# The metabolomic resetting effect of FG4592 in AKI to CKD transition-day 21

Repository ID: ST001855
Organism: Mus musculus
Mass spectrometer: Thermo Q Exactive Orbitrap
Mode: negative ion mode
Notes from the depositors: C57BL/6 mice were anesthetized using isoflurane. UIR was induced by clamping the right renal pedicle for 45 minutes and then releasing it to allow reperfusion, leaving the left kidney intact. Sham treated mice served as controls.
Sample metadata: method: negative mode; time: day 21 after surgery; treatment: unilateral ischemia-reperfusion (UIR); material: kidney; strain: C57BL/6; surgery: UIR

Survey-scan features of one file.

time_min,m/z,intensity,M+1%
0.51,297.244,1.4e5,-
0.51,303.233,1.1e5,-
0.51,327.233,8.5e4,-
0.51,313.239,8.2e4,-
0.51,277.145,7.8e4,-
0.51,150.040,7.2e4,-
0.51,152.001,5.5e4,-
0.51,311.223,4.0e4,-
0.55,148.042,4.4e5,-
0.55,135.044,4.2e5,-
0.55,118.050,3.7e5,-
0.55,143.034,2.5e5,-
0.55,115.919,2.1e5,-
0.55,198.032,1.7e5,-
0.55,163.060,1.6e5,-
0.55,144.044,1.5e5,-
0.55,241.083,1.3e5,-
0.55,140.985,1.3e5,-
0.55,139.014,1.0e5,-
0.55,327.218,6.7e4,-
0.55,147.044,5.8e4,-
0.55,200.029,5.1e4,-
0.55,329.234,3.3e4,-
0.58,125.034,4.0e5,6
0.58,135.893,2.6e5,-
0.58,127.014,1.9e5,-
0.58,102.026,1.2e5,-
0.58,136.039,1.2e5,-
0.58,172.097,1.1e5,-
0.58,155.045,7.9e4,-
0.58,161.035,5.0e4,-
0.58,194.894,4.7e4,-
0.58,162.055,4.1e4,-
0.58,176.034,3.9e4,-
0.58,109.028,3.8e4,-
0.58,134.035,3.1e4,-
0.58,168.835,3.0e4,-
0.58,184.097,2.6e4,-
0.60,124.039,2.9e5,-
0.60,126.030,2.7e5,-
